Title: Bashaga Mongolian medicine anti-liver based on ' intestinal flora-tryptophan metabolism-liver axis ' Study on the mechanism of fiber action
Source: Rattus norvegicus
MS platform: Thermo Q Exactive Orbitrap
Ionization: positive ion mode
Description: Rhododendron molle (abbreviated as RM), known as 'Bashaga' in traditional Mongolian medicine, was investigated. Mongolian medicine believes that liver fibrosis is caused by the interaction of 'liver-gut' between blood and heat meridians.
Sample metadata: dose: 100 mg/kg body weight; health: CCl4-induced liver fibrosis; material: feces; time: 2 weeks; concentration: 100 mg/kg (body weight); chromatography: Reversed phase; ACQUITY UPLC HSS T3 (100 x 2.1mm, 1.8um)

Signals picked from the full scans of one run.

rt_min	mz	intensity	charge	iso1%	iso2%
11.99	647.485	1.3e6	1	42	-
11.99	397.346	1.1e6	1	34	-
11.99	413.378	1.0e6	-	-	-
11.99	559.517	8.2e5	1	36	-
11.99	589.425	7.8e5	-	-	-
11.99	380.209	6.8e5	-	-	-
11.99	462.463	5.7e5	-	-	-
11.99	397.310	5.2e5	-	-	-
11.99	399.271	4.1e5	-	-	-
11.99	589.482	4.0e5	-	-	-
11.99	433.330	3.3e5	-	-	-
11.99	517.371	3.1e5	-	-	-
11.99	571.472	3.0e5	-	-	-
11.99	304.300	2.9e5	-	-	-
11.99	537.535	2.8e5	-	-	-
11.99	676.482	2.7e5	-	-	-
11.99	197.081	2.7e5	-	-	-
11.99	721.324	2.6e5	-	-	-
11.99	399.213	2.3e5	-	-	-
11.99	623.428	2.3e5	-	-	-
11.99	421.194	2.0e5	-	-	-
12.02	483.344	2.3e6	1	33	-
12.02	627.459	1.8e6	1	37	-
12.02	645.411	1.7e6	1	39	-
12.02	443.352	1.5e6	-	-	-
12.02	701.480	1.2e6	-	-	-
12.02	415.357	8.7e5	-	-	-
12.02	457.331	7.1e5	-	-	-
12.02	340.284	6.5e5	-	-	-
12.02	631.490	6.5e5	1	50	-
12.02	643.490	6.4e5	-	-	-
12.02	371.240	5.5e5	-	-	-
12.02	593.476	4.1e5	-	-	-
12.02	689.494	2.9e5	-	-	-
12.02	588.469	2.5e5	-	-	-
12.02	600.415	2.5e5	-	-	-
12.02	638.534	1.9e5	-	-	-
12.06	293.247	1.7e6	-	-	-
12.06	652.498	1.7e6	1	45	-
12.06	657.453	9.5e5	-	-	-
12.06	595.433	3.2e5	-	-	-
12.06	603.497	2.9e5	-	-	-
12.06	382.204	2.9e5	-	-	-
12.10	608.473	1.7e6	1	41	-
12.10	613.425	8.8e5	-	-	-
12.10	455.350	7.6e5	1	34	-
12.10	718.582	2.9e5	-	-	-
12.10	673.464	2.8e5	-	-	-
12.10	291.232	2.7e5	-	-	-
12.10	430.376	2.4e5	-	-	-
12.10	633.505	1.9e5	-	-	-
12.13	525.376	2.1e6	-	-	-
12.13	200.228	1.9e6	-	-	-
12.13	431.352	1.3e6	-	-	-
12.13	564.447	1.3e6	-	-	-
12.13	569.402	1.2e6	-	-	-
12.13	520.421	1.1e6	-	-	-
12.13	476.394	1.1e6	-	-	-
12.13	309.278	7.6e5	-	-	-
12.13	442.376	6.6e5	-	-	-
12.13	243.084	2.9e5	-	-	-
12.13	261.221	2.8e5	-	-	-
12.13	200.256	2.5e5	-	-	-
12.13	409.382	2.3e5	-	-	-
12.13	781.526	2.2e5	-	-	-
12.17	279.232	1.4e6	-	-	-
12.17	499.339	5.8e5	-	-	-
12.17	577.482	5.5e5	-	-	-
12.17	281.247	4.6e5	-	-	-
12.17	228.232	1.8e5	-	-	-
12.20	476.410	1.7e6	1	40	-
12.20	350.341	5.9e5	-	-	-
12.20	504.441	3.4e5	-	-	-
12.20	459.382	3.0e5	-	-	-
12.20	526.395	2.5e5	-	-	-
12.20	498.327	2.4e5	-	-	-
12.20	637.441	1.8e5	-	-	-
12.24	483.382	1.3e6	1	41	-
12.24	130.154	9.3e5	-	-	-
12.24	435.323	5.4e5	-	-	-
12.24	112.520	4.8e5	-	-	-
12.24	381.351	4.2e5	-	-	-
12.24	603.460	3.6e5	-	-	-
12.24	855.121	3.2e5	-	-	-
12.24	365.198	2.6e5	-	-	-
12.24	777.575	2.1e5	-	-	-
12.24	431.388	2.1e5	-	-	-
12.24	572.363	2.0e5	-	-	-
12.24	502.358	1.8e5	-	-	-
12.24	463.377	1.8e5	-	-	-
12.24	426.233	1.7e5	-	-	-
12.28	256.263	1.2e6	-	-	-
12.28	855.371	3.1e5	-	-	-
12.28	869.881	2.8e5	-	-	-
12.28	200.268	2.4e5	-	-	-
12.28	328.267	2.3e5	-	-	-
12.28	622.503	2.3e5	-	-	-
12.31	346.310	2.1e6	-	-	-
12.31	625.501	1.7e6	1	44	-
12.31	393.351	8.3e5	-	-	-
